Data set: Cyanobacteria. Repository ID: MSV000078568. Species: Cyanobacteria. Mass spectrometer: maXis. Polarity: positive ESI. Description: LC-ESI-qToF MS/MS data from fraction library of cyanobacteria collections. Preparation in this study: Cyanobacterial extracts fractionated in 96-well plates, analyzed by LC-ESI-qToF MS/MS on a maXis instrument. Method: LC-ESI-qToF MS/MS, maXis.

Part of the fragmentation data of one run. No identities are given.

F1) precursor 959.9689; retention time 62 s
> (959.968) 100
> (945.895) 5
> (922.517) 5
> (904.076) 6
> (903.543) 5
> (902.251) 6
> (895.002) 5
> (868.625) 4
> (854.581) 6
> (818.626) 6
> (776.640) 6
> (766.622) 6
> (723.565) 5
> (681.696) 6
> (449.816) 7

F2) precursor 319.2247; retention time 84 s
> (319.227) 12
> (303.048) 7
> (278.907) 9
> (258.994) 12
> (244.972) 8
> (242.983) 11
> (241.994) 18
> (240.988) 100
> (235.042) 8
> (226.959) 9
> (202.132) 7
> (198.994) 18
> (182.978) 8
> (180.983) 72
> (179.968) 8
> (179.120) 10
> (162.973) 81
> (136.973) 7

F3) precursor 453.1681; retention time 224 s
> (453.168) 100
> (451.229) 7
> (445.894) 7
> (442.254) 9
> (413.294) 6
> (397.054) 6
> (369.054) 6
> (364.982) 8
> (359.271) 6
> (332.099) 7
> (326.821) 7
> (302.071) 8
> (251.120) 7
> (245.119) 6
> (221.132) 7
> (213.088) 6
> (171.025) 9
> (95.049) 10

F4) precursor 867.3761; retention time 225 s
> (814.678) 5
> (731.053) 6
> (721.933) 5
> (711.702) 5
> (693.690) 6
> (671.312) 5
> (661.258) 5
> (657.445) 5
> (654.835) 5
> (627.162) 5
> (489.265) 5
> (455.170) 15
> (454.169) 23
> (453.167) 100
> (437.198) 13
> (391.422) 5
> (391.167) 5
> (317.164) 5

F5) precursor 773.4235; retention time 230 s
> (714.142) 4
> (707.747) 4
> (670.364) 5
> (585.453) 4
> (469.836) 5
> (440.203) 5
> (439.195) 13
> (438.198) 36
> (437.193) 100
> (423.448) 5
> (390.884) 4
> (364.177) 4
> (286.790) 4
> (262.961) 4
> (237.168) 4
> (132.998) 5

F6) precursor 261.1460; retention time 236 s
> (259.160) 12
> (255.083) 13
> (254.973) 9
> (254.119) 8
> (245.119) 20
> (239.126) 12
> (237.079) 14
> (236.119) 11
> (227.113) 14
> (223.066) 9
> (222.119) 26
> (221.115) 100
> (214.124) 9
> (213.094) 15
> (181.124) 22
> (179.961) 12
> (153.075) 8
> (93.070) 8

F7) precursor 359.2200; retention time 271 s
> (359.220) 100
> (357.239) 14
> (357.201) 24
> (341.203) 10
> (324.910) 9
> (290.917) 9
> (270.041) 8
> (265.997) 9
> (261.810) 9
> (259.134) 10
> (257.120) 8
> (228.103) 8
> (217.164) 8
> (198.097) 8
> (181.104) 8
> (148.047) 8
> (142.076) 8
> (105.069) 8

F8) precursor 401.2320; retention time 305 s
> (401.230) 100
> (399.217) 20
> (385.240) 13
> (383.225) 16
> (369.209) 10
> (355.183) 14
> (346.181) 12
> (343.230) 13
> (322.901) 10
> (315.154) 10
> (314.184) 29
> (309.187) 9
> (273.150) 18
> (255.170) 10
> (246.120) 13
> (230.143) 9
> (219.099) 24
> (164.077) 10

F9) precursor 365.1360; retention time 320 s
> (365.138) 100
> (363.238) 10
> (363.195) 20
> (350.997) 11
> (309.996) 9
> (308.806) 11
> (300.887) 8
> (286.315) 9
> (286.032) 10
> (274.933) 9
> (270.048) 9
> (267.164) 8
> (233.036) 9
> (230.926) 8
> (211.068) 9
> (179.104) 8
> (159.111) 9
> (145.009) 9

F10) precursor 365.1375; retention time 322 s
> (365.136) 100
> (363.251) 11
> (300.887) 6
> (286.312) 5
> (286.187) 6
> (283.018) 5
> (235.161) 5
> (226.958) 5
> (222.989) 6
> (220.988) 6
> (215.104) 6
> (193.929) 7
> (175.146) 5
> (158.961) 5
> (157.126) 5
> (145.045) 6
> (140.145) 6
> (119.043) 6

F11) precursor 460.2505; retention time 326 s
> (460.249) 100
> (450.010) 3
> (443.368) 3
> (441.257) 4
> (431.199) 3
> (415.892) 3
> (397.939) 3
> (366.235) 3
> (365.096) 3
> (348.841) 3
> (336.231) 8
> (289.930) 3
> (239.056) 3
> (205.082) 4
> (194.075) 3
> (188.105) 4
> (147.119) 3
> (125.099) 3

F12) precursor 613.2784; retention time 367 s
> (337.131) 7
> (336.128) 27
> (335.125) 100
> (303.147) 4
> (302.143) 10
> (301.142) 35

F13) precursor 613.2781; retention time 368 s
> (336.128) 20
> (335.126) 100
> (302.144) 6
> (301.142) 31
> (299.196) 7

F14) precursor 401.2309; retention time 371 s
> (401.234) 89
> (399.201) 17
> (386.246) 12
> (385.233) 19
> (381.125) 41
> (362.921) 16
> (327.153) 13
> (303.153) 18
> (302.147) 22
> (301.140) 100
> (275.131) 13
> (273.149) 18
> (272.133) 14
> (269.149) 15
> (259.131) 24
> (229.120) 34
> (179.063) 33
> (178.095) 14

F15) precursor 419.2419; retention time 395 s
> (387.251) 73
> (386.244) 24
> (385.234) 100
> (333.164) 69
> (331.149) 26
> (315.152) 50
> (291.116) 26
> (275.161) 49
> (261.147) 64
> (247.132) 24
> (223.099) 23
> (219.102) 67
> (207.101) 35
> (206.089) 32
> (193.084) 48
> (179.068) 90
> (177.089) 22
> (167.070) 24

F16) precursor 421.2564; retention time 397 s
> (421.255) 71
> (419.275) 60
> (387.254) 52
> (386.233) 16
> (385.237) 27
> (333.167) 28
> (293.134) 19
> (287.161) 15
> (262.155) 19
> (261.145) 68
> (249.145) 19
> (235.129) 28
> (233.113) 26
> (222.117) 24
> (221.115) 100
> (220.143) 18
> (219.136) 15
> (219.101) 48

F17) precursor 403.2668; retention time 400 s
> (403.270) 100
> (401.230) 26
> (387.256) 7
> (386.239) 7
> (385.234) 20
> (327.217) 9
> (315.157) 14
> (289.124) 9
> (276.124) 14
> (275.126) 39
> (273.113) 12
> (263.123) 7
> (252.089) 8
> (237.112) 7
> (234.123) 21
> (229.122) 7
> (179.066) 16
> (178.096) 11

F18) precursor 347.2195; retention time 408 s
> (347.216) 78
> (345.243) 100
> (339.342) 63
> (331.256) 85
> (317.251) 79
> (315.900) 72
> (311.673) 56
> (302.189) 70
> (301.219) 53
> (283.207) 55
> (270.311) 58
> (267.232) 81
> (262.229) 74
> (177.040) 60
> (173.139) 56
> (171.126) 56
> (123.079) 65
> (115.047) 57

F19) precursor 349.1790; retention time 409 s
> (349.179) 100
> (347.253) 5
> (347.220) 5
> (343.232) 3
> (309.201) 3
> (305.251) 3
> (305.204) 6
> (304.671) 3
> (285.226) 3
> (273.158) 3
> (270.311) 6
> (262.228) 4
> (259.129) 6
> (217.111) 3
> (216.103) 3
> (205.125) 3
> (157.099) 3
> (120.832) 3

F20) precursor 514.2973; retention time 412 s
> (514.296) 34
> (436.231) 8
> (434.217) 17
> (433.217) 35
> (432.219) 100
> (418.682) 12
> (415.284) 10
> (404.105) 9
> (375.209) 18
> (359.418) 8
> (313.183) 9
> (277.072) 10
> (269.188) 13
> (253.076) 9
> (237.100) 9
> (231.032) 8
> (151.083) 10
> (143.003) 8

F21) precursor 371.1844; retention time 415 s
> (371.183) 100
> (369.239) 41
> (369.122) 13
> (355.262) 6
> (332.245) 5
> (328.230) 4
> (327.231) 4
> (309.234) 5
> (295.200) 5
> (279.196) 4
> (277.184) 19
> (259.056) 13
> (205.089) 4
> (193.106) 4
> (189.130) 4
> (137.058) 6
> (121.106) 5
> (118.037) 4

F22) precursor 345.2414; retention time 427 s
> (345.241) 100
> (343.222) 2
> (343.137) 2
> (331.701) 2
> (328.201) 1
> (327.238) 1
> (324.182) 1
> (314.223) 1
> (298.872) 1
> (280.842) 2
> (267.242) 1
> (253.174) 1
> (247.146) 2
> (214.063) 2
> (208.115) 2
> (163.059) 1
> (149.132) 1
> (133.103) 1

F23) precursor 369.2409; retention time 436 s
> (369.240) 100
> (367.281) 26
> (367.221) 26
> (333.203) 8
> (329.027) 7
> (290.256) 13
> (289.250) 21
> (269.119) 7
> (259.156) 8
> (246.889) 7
> (232.143) 7
> (225.017) 7
> (220.044) 7
> (206.132) 7
> (184.124) 8
> (154.975) 7
> (139.033) 12
> (106.146) 7

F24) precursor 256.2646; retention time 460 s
> (256.264) 100
> (237.971) 11
> (237.186) 9
> (231.149) 11
> (229.196) 10
> (214.118) 13
> (214.028) 9
> (208.109) 9
> (201.091) 10
> (181.093) 12
> (157.106) 11
> (157.063) 9
> (145.110) 11
> (143.017) 10
> (102.091) 9
> (99.053) 10
> (98.984) 11
> (95.090) 10

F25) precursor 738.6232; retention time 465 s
> (738.620) 16
> (500.397) 11
> (474.376) 16
> (389.250) 6
> (388.253) 14
> (387.247) 60
> (378.330) 7
> (377.171) 8
> (375.246) 8
> (373.258) 6
> (372.261) 18
> (371.255) 100
> (369.240) 12
> (300.159) 8
> (299.163) 18
> (258.157) 13
> (236.148) 9
> (217.120) 6

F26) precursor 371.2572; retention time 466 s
> (371.255) 100
> (369.239) 21
> (366.241) 2
> (341.245) 2
> (325.196) 4
> (310.194) 2
> (308.192) 2
> (252.124) 3
> (236.160) 3
> (219.039) 2
> (210.129) 2
> (209.098) 2
> (185.138) 2
> (172.125) 2
> (148.115) 2
> (131.082) 4
> (129.072) 3
> (128.059) 3

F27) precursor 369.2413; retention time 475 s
> (369.239) 100
> (366.242) 4
> (350.240) 4
> (345.215) 4
> (331.179) 4
> (330.238) 5
> (325.219) 4
> (317.214) 4
> (299.200) 4
> (281.105) 5
> (280.832) 4
> (236.843) 4
> (205.125) 4
> (179.090) 4
> (159.115) 5
> (141.027) 4
> (126.098) 4
> (101.940) 4

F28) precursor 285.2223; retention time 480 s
> (277.855) 68
> (267.210) 92
> (241.212) 53
> (226.163) 52
> (223.245) 73
> (223.144) 60
> (219.228) 49
> (211.065) 49
> (199.150) 52
> (189.162) 100
> (183.119) 50
> (166.167) 59
> (161.133) 64
> (159.862) 56
> (154.075) 55
> (149.127) 53
> (128.061) 60
> (104.057) 51

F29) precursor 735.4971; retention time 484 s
> (474.437) 9
> (474.377) 15
> (456.365) 19
> (387.250) 45
> (375.224) 8
> (374.279) 16
> (373.269) 46
> (373.222) 9
> (371.254) 63
> (370.243) 24
> (369.314) 8
> (369.241) 100
> (367.222) 11
> (345.244) 8
> (294.948) 8
> (259.132) 11
> (186.958) 8
> (180.070) 13

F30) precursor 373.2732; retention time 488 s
> (373.274) 100
> (371.253) 25
> (355.259) 14
> (322.225) 10
> (309.220) 12
> (288.921) 9
> (275.200) 10
> (225.140) 9
> (220.057) 9
> (213.155) 10
> (187.104) 9
> (180.949) 9
> (163.110) 10
> (162.105) 9
> (147.136) 10
> (143.090) 16
> (109.099) 12
> (95.088) 10

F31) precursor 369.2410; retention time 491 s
> (369.241) 100
> (360.260) 5
> (331.186) 5
> (325.320) 5
> (315.116) 5
> (313.172) 8
> (312.240) 6
> (307.360) 6
> (303.232) 5
> (265.141) 5
> (259.112) 5
> (251.076) 6
> (232.104) 6
> (191.151) 5
> (155.079) 6
> (145.067) 5
> (141.081) 6
> (119.085) 8

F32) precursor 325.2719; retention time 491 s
> (325.271) 100
> (301.111) 7
> (295.285) 7
> (286.881) 7
> (286.307) 11
> (282.884) 8
> (278.054) 9
> (263.271) 7
> (263.139) 12
> (247.209) 7
> (191.112) 8
> (169.094) 7
> (159.060) 7
> (158.163) 7
> (155.072) 7
> (142.998) 7
> (128.066) 7
> (107.088) 8

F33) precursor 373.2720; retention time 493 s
> (373.272) 100
> (371.251) 9
> (370.241) 7
> (340.164) 6
> (334.181) 6
> (331.251) 5
> (330.252) 6
> (307.174) 5
> (306.997) 6
> (296.182) 5
> (209.046) 5
> (202.112) 6
> (182.102) 5
> (163.071) 5
> (157.105) 5
> (145.102) 6
> (124.163) 6
> (119.086) 6

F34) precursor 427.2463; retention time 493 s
> (427.245) 76
> (425.288) 100
> (329.119) 4
> (301.139) 7
> (261.015) 4
> (189.019) 5
> (150.059) 5
> (149.027) 4

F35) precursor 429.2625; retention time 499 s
> (429.259) 100
> (427.242) 40
> (426.303) 10
> (409.222) 13
> (365.269) 14
> (333.210) 6
> (331.142) 8
> (317.136) 8
> (313.724) 6
> (313.134) 8
> (301.136) 6
> (275.118) 14
> (263.150) 6
> (241.119) 9
> (226.956) 6
> (189.016) 9
> (184.973) 5
> (126.129) 6

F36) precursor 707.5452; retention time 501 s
> (369.235) 14
> (366.266) 21
> (365.266) 100
> (363.249) 6
> (347.252) 6
> (339.096) 4
> (332.259) 4
> (330.191) 4
> (296.298) 4
> (288.924) 4
> (264.164) 8
> (263.162) 27
> (226.950) 10
> (177.122) 5
> (165.085) 4
> (149.093) 7
> (136.996) 4
> (127.901) 4

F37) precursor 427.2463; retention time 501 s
> (427.246) 100
> (425.286) 16
> (409.223) 6
> (384.189) 3
> (369.247) 2
> (315.122) 6
> (314.180) 3
> (306.132) 2
> (304.099) 2
> (303.116) 5
> (301.147) 5
> (297.083) 3
> (288.924) 6
> (285.103) 3
> (283.171) 3
> (275.121) 4
> (226.957) 2
> (154.010) 3

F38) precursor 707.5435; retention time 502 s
> (369.237) 8
> (367.269) 4
> (366.269) 22
> (365.267) 100
> (264.161) 4
> (263.162) 9
> (251.164) 5
> (177.125) 11
> (110.037) 4

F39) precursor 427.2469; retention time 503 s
> (427.245) 100
> (425.290) 23
> (409.220) 9
> (392.329) 5
> (377.198) 4
> (356.936) 4
> (351.258) 5
> (327.380) 4
> (313.142) 6
> (303.114) 6
> (301.207) 4
> (288.917) 6
> (286.194) 4
> (285.099) 10
> (226.952) 12
> (211.064) 4
> (181.083) 5
> (149.130) 4

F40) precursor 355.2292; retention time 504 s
> (355.229) 100
> (353.266) 26
> (348.239) 7
> (345.248) 7
> (307.227) 7
> (296.283) 7
> (291.202) 7
> (288.918) 10
> (241.150) 7
> (234.134) 7
> (211.065) 10
> (200.173) 7
> (200.125) 7
> (194.112) 7
> (193.098) 6
> (182.080) 8
> (177.180) 6
> (135.083) 7

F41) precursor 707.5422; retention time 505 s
> (366.270) 22
> (365.266) 100
> (264.166) 6
> (263.159) 9
> (236.135) 5
> (235.129) 42
> (223.137) 4

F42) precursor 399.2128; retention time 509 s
> (399.211) 100
> (397.275) 1
> (379.346) 1
> (370.812) 1
> (361.167) 1
> (357.139) 1
> (338.232) 1
> (337.244) 1
> (315.087) 1
> (276.231) 1
> (236.163) 1
> (229.117) 1
> (224.007) 1
> (221.233) 1
> (219.098) 3
> (215.182) 1
> (209.250) 1
> (150.090) 1

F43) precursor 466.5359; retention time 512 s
> (466.532) 100
> (442.250) 7
> (413.793) 9
> (334.316) 7
> (299.132) 7
> (298.151) 7
> (288.127) 7
> (285.096) 7
> (283.135) 9
> (259.109) 7
> (234.000) 9
> (227.053) 7
> (201.092) 7
> (196.127) 7
> (135.051) 7
> (131.083) 7
> (108.087) 7
> (76.081) 7

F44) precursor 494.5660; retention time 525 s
> (494.563) 100
> (476.351) 7
> (450.952) 6
> (413.655) 5
> (391.249) 6
> (387.757) 5
> (381.286) 7
> (379.264) 5
> (377.337) 5
> (295.217) 8
> (290.143) 5
> (279.114) 6
> (236.126) 7
> (228.127) 6
> (191.112) 5
> (151.029) 5
> (123.121) 6
> (77.101) 6

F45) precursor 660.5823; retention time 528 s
> (496.935) 6
> (496.430) 6
> (352.290) 6
> (351.286) 48
> (340.273) 5
> (336.296) 14
> (335.292) 100
> (303.266) 6

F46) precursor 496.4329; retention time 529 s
> (494.564) 100
> (493.345) 10
> (470.207) 8
> (458.251) 8
> (457.319) 8
> (453.293) 11
> (439.701) 8
> (413.257) 8
> (369.265) 9
> (347.197) 8
> (342.790) 8
> (341.299) 8
> (340.270) 10
> (333.260) 12
> (331.274) 12
> (311.294) 8
> (294.940) 12
> (226.957) 18

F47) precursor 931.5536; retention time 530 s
> (931.552) 100
> (929.521) 10
> (619.773) 8
> (495.291) 9
> (461.253) 13
> (395.180) 14
> (381.201) 14
> (363.198) 19
> (327.193) 9
> (313.179) 9
> (309.184) 9
> (297.178) 10
> (295.131) 16
> (287.161) 8
> (285.185) 10
> (261.111) 9
> (229.119) 23
> (161.058) 18

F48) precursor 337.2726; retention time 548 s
> (337.271) 100
> (335.296) 5
> (335.211) 5
> (321.280) 5
> (320.265) 9
> (294.677) 6
> (278.257) 6
> (277.250) 46
> (276.245) 7
> (273.259) 5
> (254.246) 5
> (234.189) 5
> (209.161) 6
> (205.157) 25
> (189.163) 5
> (129.908) 5
> (124.987) 6
> (121.056) 5

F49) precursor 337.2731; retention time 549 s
> (337.272) 100
> (335.219) 2
> (335.126) 3
> (320.265) 5
> (319.255) 3
> (295.278) 3
> (278.254) 10
> (277.250) 45
> (276.243) 8
> (276.213) 2
> (265.141) 3
> (256.049) 2
> (234.198) 3
> (233.188) 5
> (214.798) 3
> (205.162) 5
> (203.211) 2
> (152.078) 3

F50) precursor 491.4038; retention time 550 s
> (467.337) 28
> (371.245) 100
> (355.261) 45
> (332.169) 26
> (327.254) 29
> (327.196) 24
> (326.247) 33
> (325.256) 32
> (313.172) 26
> (296.162) 25
> (288.925) 50
> (273.154) 24
> (242.293) 29
> (220.926) 47
> (175.125) 25
> (175.083) 26
> (158.116) 29
> (149.149) 26

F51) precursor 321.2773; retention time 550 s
> (321.277) 100
> (319.224) 21
> (319.125) 12
> (300.207) 5
> (297.190) 5
> (292.178) 5
> (278.183) 6
> (277.092) 5
> (241.117) 5
> (240.172) 5
> (239.244) 5
> (237.091) 5
> (231.059) 5
> (225.131) 7
> (215.107) 6
> (184.947) 5
> (144.167) 6
> (97.061) 5

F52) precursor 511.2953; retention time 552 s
> (511.293) 100
> (509.577) 27
> (508.583) 47
> (508.544) 40
> (460.397) 11
> (353.777) 10
> (336.247) 12
> (332.256) 11
> (330.857) 9
> (328.858) 10
> (304.151) 9
> (292.726) 11
> (292.205) 9
> (281.289) 10
> (256.260) 19
> (229.154) 9
> (217.155) 10
> (57.988) 9

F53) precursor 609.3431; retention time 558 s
> (609.343) 100
> (582.313) 8
> (581.318) 6
> (523.291) 5
> (522.300) 9
> (507.268) 6
> (498.940) 6
> (422.228) 9
> (421.239) 7
> (420.173) 5
> (405.847) 6
> (402.845) 5
> (333.890) 5
> (203.103) 5
> (196.138) 6
> (158.969) 7
> (133.080) 5
> (121.097) 5

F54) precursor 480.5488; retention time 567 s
> (480.549) 100
> (461.290) 4
> (457.276) 4
> (436.971) 3
> (428.904) 5
> (428.780) 4
> (413.262) 5
> (406.798) 4
> (385.235) 6
> (361.262) 4
> (353.159) 4
> (341.301) 4
> (240.246) 4
> (235.091) 4
> (221.055) 4
> (165.088) 4
> (129.068) 4
> (121.049) 4

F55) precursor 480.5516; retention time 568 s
> (480.550) 100
> (457.233) 5
> (447.826) 5
> (439.312) 7
> (411.229) 5
> (385.232) 7
> (352.269) 5
> (337.252) 5
> (323.673) 5
> (308.204) 5
> (262.925) 6
> (236.142) 5
> (218.077) 5
> (214.252) 5
> (213.103) 5
> (181.126) 5
> (124.947) 6
> (113.129) 5

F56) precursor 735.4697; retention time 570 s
> (735.469) 36
> (733.500) 14
> (647.525) 17
> (587.351) 15
> (501.400) 23
> (500.386) 54
> (482.380) 23
> (475.383) 26
> (474.375) 100
> (457.242) 13
> (439.187) 13
> (407.151) 12
> (311.129) 13
> (298.914) 12
> (236.152) 33
> (233.090) 11
> (162.117) 13
> (158.970) 11

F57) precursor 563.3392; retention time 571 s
> (563.336) 100
> (560.527) 10
> (560.369) 9
> (557.022) 12
> (524.402) 11
> (524.302) 10
> (455.095) 11
> (409.326) 11
> (362.929) 30
> (348.752) 9
> (346.696) 9
> (313.225) 10
> (264.127) 9
> (249.030) 9
> (235.133) 9
> (181.067) 12
> (158.961) 9
> (142.998) 10

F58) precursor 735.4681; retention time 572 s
> (735.468) 48
> (702.466) 14
> (647.519) 18
> (524.621) 13
> (501.400) 19
> (500.390) 47
> (486.416) 12
> (484.806) 14
> (482.387) 27
> (475.381) 22
> (474.378) 100
> (463.316) 18
> (456.356) 16
> (236.150) 56
> (226.949) 18
> (198.049) 24
> (158.970) 15
> (144.107) 13

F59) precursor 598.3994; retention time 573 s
> (598.400) 100
> (596.403) 7
> (595.895) 8
> (595.220) 8
> (556.820) 7
> (526.742) 7
> (462.962) 6
> (460.853) 7
> (427.104) 6
> (410.083) 6
> (367.900) 7
> (363.717) 8
> (349.183) 6
> (226.952) 9
> (189.124) 6
> (156.976) 7
> (109.099) 6
> (107.971) 8

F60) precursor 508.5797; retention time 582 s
> (508.581) 100
> (506.534) 14
> (476.386) 9
> (467.329) 9
> (429.372) 8
> (410.483) 9
> (306.896) 14
> (283.098) 11
> (256.265) 15
> (255.075) 8
> (251.130) 10
> (246.149) 10
> (243.069) 12
> (226.954) 14
> (191.106) 13
> (165.092) 16
> (160.084) 8
> (136.142) 8
